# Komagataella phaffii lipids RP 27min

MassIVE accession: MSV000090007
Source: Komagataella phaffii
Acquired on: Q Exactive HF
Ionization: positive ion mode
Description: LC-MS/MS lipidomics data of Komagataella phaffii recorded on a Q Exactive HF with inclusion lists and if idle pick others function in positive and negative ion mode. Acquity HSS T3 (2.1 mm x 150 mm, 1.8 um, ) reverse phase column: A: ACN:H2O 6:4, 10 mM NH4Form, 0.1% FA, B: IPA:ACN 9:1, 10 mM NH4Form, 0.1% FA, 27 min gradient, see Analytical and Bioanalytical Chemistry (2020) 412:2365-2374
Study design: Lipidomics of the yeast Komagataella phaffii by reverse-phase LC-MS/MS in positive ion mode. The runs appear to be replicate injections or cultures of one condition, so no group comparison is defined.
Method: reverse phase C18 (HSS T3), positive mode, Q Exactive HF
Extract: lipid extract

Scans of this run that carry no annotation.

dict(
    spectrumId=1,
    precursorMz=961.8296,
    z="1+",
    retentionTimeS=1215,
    peakList={
    746.7070: 3,
    662.6237: 3,
    529.3127: 2,
    473.9377: 2,
    415.3847: 2,
    391.8382: 2,
    371.0394: 2,
    304.8213: 2,
    238.2178: 3,
    186.0796: 12,
    185.0772: 24,
    184.0736: 100,
    155.9741: 2
}
)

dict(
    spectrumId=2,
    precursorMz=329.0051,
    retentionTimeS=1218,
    peakList={
    319.9524: 4,
    263.0262: 3,
    252.9987: 6,
    235.7703: 3,
    210.7670: 18,
    176.9894: 16,
    174.9924: 32,
    98.9843: 100,
    62.0606: 3,
    53.9314: 3
}
)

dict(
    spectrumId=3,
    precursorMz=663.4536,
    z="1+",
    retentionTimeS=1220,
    peakList={
    638.2241: 4,
    624.8707: 4,
    607.3909: 33,
    551.3737: 6,
    551.3295: 83,
    495.2663: 100,
    471.2230: 4,
    439.2067: 6,
    343.9797: 4,
    327.8822: 4,
    326.9669: 4,
    245.9046: 4,
    212.2338: 10,
    212.2223: 6,
    203.7981: 4,
    137.1680: 4
}
)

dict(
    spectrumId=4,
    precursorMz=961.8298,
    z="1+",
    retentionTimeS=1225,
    peakList={
    961.8411: 3,
    841.3783: 2,
    569.9659: 2,
    392.7228: 2,
    293.9086: 2,
    286.0107: 3,
    264.2561: 2,
    231.9816: 3,
    186.0781: 12,
    185.0771: 30,
    184.0737: 100,
    159.9212: 2,
    125.0006: 3,
    86.0972: 3
}
)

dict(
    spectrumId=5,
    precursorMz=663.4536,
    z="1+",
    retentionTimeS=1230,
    peakList={
    622.8997: 5,
    614.3188: 5,
    607.3922: 31,
    551.3732: 5,
    551.3295: 100,
    495.2667: 87,
    439.2061: 7,
    435.7369: 5,
    402.4783: 5,
    224.0072: 4,
    151.8588: 4,
    134.1064: 5
}
)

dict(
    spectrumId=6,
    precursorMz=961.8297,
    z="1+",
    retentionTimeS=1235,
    peakList={
    788.4185: 2,
    694.2191: 2,
    522.4354: 2,
    318.3487: 2,
    186.0778: 16,
    185.0774: 25,
    184.0737: 100,
    101.8759: 2,
    86.0969: 3
}
)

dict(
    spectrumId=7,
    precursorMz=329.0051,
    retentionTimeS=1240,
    peakList={
    308.3542: 3,
    227.7606: 3,
    176.9896: 14,
    174.9924: 29,
    98.9850: 100,
    74.9265: 3,
    66.0277: 2
}
)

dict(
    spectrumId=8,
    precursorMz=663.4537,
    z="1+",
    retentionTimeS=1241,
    peakList={
    607.3929: 32,
    551.3290: 100,
    495.2664: 99,
    474.1101: 5,
    439.2056: 10,
    211.9843: 4,
    79.1011: 4,
    72.8786: 4
}
)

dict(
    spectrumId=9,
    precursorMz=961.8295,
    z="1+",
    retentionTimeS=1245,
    peakList={
    858.5217: 2,
    381.4058: 2,
    229.1747: 2,
    214.7753: 2,
    186.0780: 11,
    185.0772: 27,
    184.0737: 100,
    169.9889: 2,
    86.0970: 3
}
)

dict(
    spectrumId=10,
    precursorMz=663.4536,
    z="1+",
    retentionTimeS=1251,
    peakList={
    651.4711: 5,
    607.3928: 27,
    551.3290: 100,
    495.2666: 96,
    439.2065: 9,
    224.9644: 4,
    193.0720: 5,
    165.1564: 4,
    74.0437: 4,
    55.0280: 5
}
)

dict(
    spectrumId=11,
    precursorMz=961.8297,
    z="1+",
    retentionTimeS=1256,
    peakList={
    186.0796: 11,
    185.0772: 27,
    184.0736: 100,
    86.0971: 2
}
)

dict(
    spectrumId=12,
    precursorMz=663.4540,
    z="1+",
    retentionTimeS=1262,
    peakList={
    607.3912: 30,
    551.3290: 72,
    509.4641: 5,
    495.2666: 100,
    412.7864: 5,
    358.7938: 4,
    250.1613: 5,
    247.8532: 5,
    237.9787: 4,
    177.8962: 4,
    131.0636: 4,
    130.8967: 3,
    75.9739: 4,
    55.0519: 4
}
)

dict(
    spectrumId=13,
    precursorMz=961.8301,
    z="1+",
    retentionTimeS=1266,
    peakList={
    961.8395: 2,
    876.2395: 2,
    863.1180: 2,
    621.2965: 3,
    186.0797: 17,
    185.0773: 29,
    184.0736: 100
}
)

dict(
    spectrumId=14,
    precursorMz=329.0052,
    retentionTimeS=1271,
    peakList={
    252.9994: 6,
    223.7932: 4,
    210.7800: 11,
    210.7673: 12,
    176.9911: 12,
    174.9939: 28,
    162.1056: 3,
    98.9851: 100,
    87.1000: 3,
    58.9806: 3
}
)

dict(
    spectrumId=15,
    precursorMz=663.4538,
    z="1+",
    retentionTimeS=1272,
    peakList={
    607.3912: 37,
    551.3298: 84,
    531.7314: 5,
    509.9781: 4,
    495.2663: 100,
    439.2070: 10,
    310.1609: 4,
    284.7364: 4,
    248.8133: 4,
    220.8560: 4,
    89.9077: 4,
    85.9889: 4,
    83.9522: 4,
    61.0235: 4,
    55.0280: 5
}
)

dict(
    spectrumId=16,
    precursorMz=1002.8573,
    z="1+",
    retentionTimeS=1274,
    peakList={
    460.5639: 7,
    273.3360: 7,
    265.9097: 7,
    208.8800: 6,
    203.2411: 7,
    184.0752: 100,
    106.0264: 6
}
)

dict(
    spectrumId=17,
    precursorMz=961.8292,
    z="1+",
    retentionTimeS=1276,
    peakList={
    186.0781: 12,
    185.0774: 24,
    184.0736: 100,
    86.0968: 2
}
)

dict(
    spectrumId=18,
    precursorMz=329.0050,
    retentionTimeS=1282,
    peakList={
    252.9987: 4,
    238.9957: 4,
    222.1708: 4,
    182.7757: 4,
    176.9906: 14,
    174.9924: 28,
    159.8600: 4,
    98.9843: 100
}
)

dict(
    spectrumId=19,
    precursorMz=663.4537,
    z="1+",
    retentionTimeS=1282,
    peakList={
    630.0220: 5,
    624.2457: 5,
    607.3901: 29,
    596.0841: 5,
    562.2139: 5,
    551.3292: 94,
    495.2667: 100,
    453.1064: 5,
    439.2071: 14,
    338.0543: 5,
    156.9614: 6,
    145.1765: 5,
    108.8466: 4,
    68.9265: 4,
    60.0455: 5,
    59.9060: 5,
    55.0281: 7
}
)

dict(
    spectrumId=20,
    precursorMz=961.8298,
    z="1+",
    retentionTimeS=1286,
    peakList={
    186.0780: 17,
    185.0771: 22,
    184.0736: 100,
    86.0971: 2
}
)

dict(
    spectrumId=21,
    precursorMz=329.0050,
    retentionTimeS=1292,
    peakList={
    322.8948: 3,
    247.1576: 3,
    210.7798: 5,
    210.7676: 10,
    176.9910: 12,
    174.9925: 37,
    136.1750: 3,
    98.9851: 100,
    94.8631: 3,
    71.9394: 3,
    52.0382: 2,
    51.9421: 3
}
)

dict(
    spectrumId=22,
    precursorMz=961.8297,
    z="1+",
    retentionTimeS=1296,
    peakList={
    869.1643: 3,
    824.5573: 2,
    752.7105: 2,
    619.5903: 2,
    572.5378: 2,
    531.5441: 2,
    186.0796: 11,
    185.0773: 24,
    184.0737: 100,
    86.0968: 3
}
)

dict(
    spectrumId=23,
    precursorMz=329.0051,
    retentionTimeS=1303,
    peakList={
    284.2588: 3,
    252.9999: 6,
    243.9679: 3,
    210.7715: 14,
    176.9896: 16,
    174.9926: 36,
    129.9909: 3,
    116.8665: 3,
    98.9850: 100,
    71.0448: 3
}
)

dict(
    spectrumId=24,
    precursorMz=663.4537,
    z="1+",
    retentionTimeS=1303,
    peakList={
    656.8090: 6,
    607.3923: 36,
    551.3293: 100,
    495.2666: 93,
    439.2063: 9,
    408.8805: 5,
    261.9032: 4,
    211.1239: 26,
    163.8402: 4,
    156.0119: 5
}
)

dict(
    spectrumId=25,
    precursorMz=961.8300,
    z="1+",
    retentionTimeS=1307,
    peakList={
    961.8385: 3,
    910.0753: 2,
    803.1351: 2,
    694.4899: 2,
    694.4270: 2,
    683.3506: 2,
    582.4370: 2,
    551.8256: 2,
    500.5998: 2,
    371.7836: 2,
    186.0782: 15,
    185.0773: 24,
    184.0753: 100,
    125.0008: 2,
    86.0972: 2
}
)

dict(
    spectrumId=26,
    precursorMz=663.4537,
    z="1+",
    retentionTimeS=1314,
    peakList={
    607.3914: 36,
    551.3295: 100,
    495.2666: 91,
    457.3721: 7,
    439.2070: 7,
    210.7785: 30,
    190.1199: 5,
    130.0450: 6,
    121.9453: 5,
    60.9716: 4,
    55.0282: 6
}
)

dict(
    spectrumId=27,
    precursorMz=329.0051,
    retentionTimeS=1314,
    peakList={
    231.9487: 4,
    176.9910: 14,
    174.9940: 32,
    124.1536: 3,
    98.9851: 100,
    92.0887: 3
}
)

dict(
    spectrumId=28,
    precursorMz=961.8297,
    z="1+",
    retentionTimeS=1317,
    peakList={
    922.3646: 3,
    692.1281: 2,
    638.6124: 2,
    578.2089: 2,
    507.2166: 2,
    437.8932: 2,
    261.7601: 2,
    246.9597: 2,
    210.9853: 2,
    186.0782: 16,
    185.0771: 31,
    184.0736: 100,
    86.0968: 3
}
)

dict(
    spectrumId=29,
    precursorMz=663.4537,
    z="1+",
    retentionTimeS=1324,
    peakList={
    607.3911: 27,
    551.3292: 95,
    495.2669: 100,
    439.2067: 8,
    425.0293: 4,
    385.6686: 5,
    345.1924: 4,
    296.2368: 4,
    246.8303: 5,
    238.9491: 4,
    141.1051: 6,
    55.0281: 5
}
)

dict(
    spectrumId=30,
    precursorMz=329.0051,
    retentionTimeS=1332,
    peakList={
    252.9990: 4,
    251.0032: 4,
    176.9908: 14,
    174.9924: 31,
    141.8712: 3,
    134.9328: 3,
    98.9850: 100,
    98.9558: 3
}
)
